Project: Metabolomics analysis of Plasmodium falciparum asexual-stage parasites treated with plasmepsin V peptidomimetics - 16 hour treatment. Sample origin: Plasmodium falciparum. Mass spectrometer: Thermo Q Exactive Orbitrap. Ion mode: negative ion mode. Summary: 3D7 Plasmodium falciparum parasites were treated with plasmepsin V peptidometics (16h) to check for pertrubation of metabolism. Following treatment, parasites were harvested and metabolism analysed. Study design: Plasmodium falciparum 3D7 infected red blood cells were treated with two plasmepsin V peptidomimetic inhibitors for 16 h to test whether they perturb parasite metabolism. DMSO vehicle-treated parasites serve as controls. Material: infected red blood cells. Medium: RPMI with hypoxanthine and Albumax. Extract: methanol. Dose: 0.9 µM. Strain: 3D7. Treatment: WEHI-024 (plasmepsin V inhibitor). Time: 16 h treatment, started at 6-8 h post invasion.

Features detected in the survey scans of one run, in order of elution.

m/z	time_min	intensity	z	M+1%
444.827	15.11	1.2e5	-	-
362.881	15.11	7.7e4	-	-
606.783	15.11	6.4e4	-	-
706.741	15.11	5.4e4	-	-
114.020	15.12	1.9e5	-	-
301.056	15.12	9.9e4	-	-
210.029	15.12	8.8e4	-	-
468.871	15.12	5.8e4	-	-
744.698	15.12	4.7e4	-	-
406.871	15.14	1.9e5	-	-
368.915	15.14	1.3e5	-	-
302.534	15.14	9.5e4	-	-
226.967	15.14	8.7e4	-	-
473.135	15.14	5.1e4	-	-
270.957	15.14	4.6e4	-	-
583.383	15.15	1.3e5	-	-
568.828	15.15	5.5e4	-	-
876.554	15.15	5.1e4	-	-
298.070	15.15	4.8e4	-	-
506.827	15.17	1.1e5	-	-
160.960	15.17	6.1e4	-	-
247.984	15.17	6.0e4	-	-
644.032	15.19	1.0e5	-	-
233.001	15.19	5.7e4	-	-
576.345	15.19	4.6e4	-	-
116.946	15.20	1.7e5	-	-
160.927	15.20	1.2e5	-	-
182.932	15.20	8.3e4	-	-
131.029	15.20	6.3e4	-	-
544.782	15.20	5.1e4	-	-
160.973	15.22	8.7e4	-	-
97.984	15.22	7.9e4	-	-
408.869	15.22	5.3e4	-	-
936.551	15.22	4.9e4	-	-
116.975	15.24	1.2e5	-	-
116.943	15.24	1.1e5	-	-
346.056	15.24	1.0e5	-	-
160.923	15.24	7.9e4	-	-
463.978	15.27	2.9e5	1	13
258.039	15.27	8.9e4	-	-
252.005	15.27	5.4e4	-	-
563.935	15.27	4.8e4	-	-
296.978	15.30	2.0e5	-	-
116.968	15.30	1.0e5	-	-
113.024	15.30	9.2e4	-	-
501.934	15.30	5.6e4	-	-
321.131	15.30	4.8e4	-	-
298.994	15.32	2.8e5	-	-
116.953	15.32	1.2e5	-	-
396.935	15.32	8.6e4	-	-
320.844	15.32	8.4e4	-	-
336.950	15.32	4.9e4	-	-
434.891	15.32	4.7e4	-	-
384.996	15.33	9.1e4	-	-
706.643	15.33	7.0e4	-	-
140.979	15.36	4.6e4	-	-
594.664	15.38	5.3e4	-	-
160.968	15.38	4.6e4	-	-
116.944	15.40	1.2e5	-	-
687.667	15.40	7.1e4	-	-
693.624	15.40	6.4e4	-	-
475.731	15.40	6.2e4	-	-
160.972	15.41	1.0e5	-	-
838.601	15.41	8.2e4	-	-
160.931	15.41	6.8e4	-	-
227.008	15.41	5.9e4	-	-
662.621	15.41	5.7e4	-	-
236.901	15.41	5.7e4	-	-
695.620	15.41	5.5e4	-	-
189.052	15.41	5.4e4	-	-
787.622	15.41	4.7e4	-	-
437.777	15.43	1.0e5	-	-
586.709	15.43	8.4e4	-	-
875.556	15.43	4.9e4	-	-
775.601	15.43	4.9e4	-	-
658.666	15.43	4.8e4	-	-
244.903	15.44	2.0e5	-	-
307.115	15.44	1.5e5	-	-
267.039	15.44	9.1e4	-	-
455.752	15.44	5.9e4	-	-
607.684	15.44	5.3e4	-	-
614.641	15.46	1.6e5	-	-
575.687	15.46	1.5e5	-	-
486.752	15.46	1.0e5	-	-
526.361	15.46	8.0e4	-	-
705.644	15.46	6.5e4	-	-
222.885	15.46	5.7e4	-	-
237.865	15.48	2.6e5	-	-
117.963	15.48	2.3e5	-	-
116.968	15.48	1.3e5	-	-
344.859	15.48	1.1e5	-	-
656.664	15.48	9.8e4	-	-
752.553	15.48	7.9e4	-	-
444.816	15.48	6.8e4	-	-
644.643	15.48	6.3e4	-	-
724.623	15.48	4.6e4	-	-
117.019	15.49	2.7e5	-	-
242.895	15.49	1.9e5	-	-
276.854	15.49	9.5e4	-	-
296.824	15.49	6.1e4	-	-
643.643	15.49	5.5e4	-	-
420.800	15.49	5.3e4	-	-
233.078	15.49	5.0e4	-	-
155.919	15.51	9.3e4	-	-
540.726	15.51	7.3e4	-	-
362.861	15.51	6.8e4	-	-
1028.378	15.51	5.7e4	-	-
440.771	15.52	1.1e5	-	-
171.041	15.52	9.0e4	-	-
725.621	15.52	6.2e4	-	-
239.968	15.52	6.0e4	-	-
156.920	15.52	4.7e4	-	-
218.914	15.54	2.7e5	-	-
240.857	15.54	1.8e5	-	-
236.886	15.54	6.9e4	-	-
613.646	15.54	5.3e4	-	-
513.688	15.54	4.7e4	-	-
576.685	15.56	1.5e5	-	-
160.964	15.56	1.1e5	-	-
334.126	15.56	1.0e5	-	-
737.644	15.56	5.7e4	-	-
516.682	15.56	5.7e4	-	-
315.880	15.56	5.3e4	-	-
185.112	15.56	4.7e4	-	-
116.975	15.57	1.9e5	-	-
116.947	15.57	1.8e5	-	-
160.928	15.57	1.3e5	-	-
160.975	15.57	1.3e5	-	-
600.729	15.57	1.0e5	-	-
236.907	15.57	7.9e4	-	-
160.968	15.57	7.8e4	-	-
236.822	15.57	7.7e4	-	-
233.934	15.57	6.7e4	-	-
700.687	15.57	6.4e4	-	-
713.600	15.57	6.2e4	-	-
394.782	15.57	5.4e4	-	-
152.535	15.57	5.1e4	-	-
657.664	15.57	4.8e4	-	-
131.083	15.59	1.7e5	-	-
256.870	15.59	1.3e5	-	-
184.986	15.59	1.0e5	-	-
568.653	15.59	6.7e4	-	-
498.774	15.60	2.8e5	-	-
160.002	15.60	2.7e5	-	-
177.932	15.60	2.4e5	-	-
212.044	15.60	1.5e5	-	-
141.991	15.60	9.3e4	-	-
776.599	15.60	9.2e4	-	-
640.685	15.60	6.3e4	-	-
800.643	15.60	5.2e4	-	-
936.560	15.60	5.2e4	-	-
926.423	15.60	4.9e4	-	-
400.817	15.62	2.9e5	-	-
556.372	15.62	2.8e5	1	35
392.784	15.62	1.2e5	-	-
197.958	15.62	1.1e5	-	-
379.860	15.62	1.0e5	-	-
330.204	15.62	9.4e4	-	-
141.974	15.62	8.9e4	-	-
479.816	15.62	7.5e4	-	-
299.865	15.62	6.7e4	-	-
341.904	15.62	6.1e4	-	-
707.643	15.62	5.9e4	-	-
441.860	15.62	5.1e4	-	-
247.034	15.64	1.9e5	-	-
276.066	15.64	9.7e4	-	-
266.011	15.64	6.2e4	-	-
616.639	15.64	5.8e4	-	-
119.050	15.64	4.8e4	-	-
638.686	15.65	2.2e5	-	-
162.954	15.65	1.9e5	-	-
337.821	15.65	1.2e5	-	-
174.924	15.65	1.1e5	-	-
241.948	15.65	8.2e4	-	-
378.770	15.65	7.0e4	-	-
171.139	15.65	5.5e4	-	-
856.577	15.65	4.7e4	-	-
279.904	15.67	1.1e5	-	-
500.772	15.67	1.1e5	-	-
782.545	15.67	1.0e5	1	66
483.185	15.67	5.1e4	-	-
158.912	15.67	5.1e4	-	-
360.862	15.68	2.8e5	-	-
476.728	15.68	2.1e5	-	-
598.731	15.68	1.8e5	-	-
98.949	15.68	1.6e5	-	-
555.709	15.68	1.1e5	-	-
750.557	15.68	1.0e5	-	-
850.514	15.68	9.4e4	-	-
687.667	15.68	7.3e4	1	23
678.641	15.68	6.0e4	-	-
612.643	15.70	2.6e5	-	-
738.643	15.70	1.5e5	-	-
714.599	15.70	1.5e5	-	-
505.730	15.70	1.2e5	-	-
537.730	15.70	1.2e5	-	-
525.707	15.70	1.1e5	-	-
134.970	15.70	9.9e4	-	-
605.688	15.70	9.9e4	-	-
340.814	15.70	9.4e4	-	-
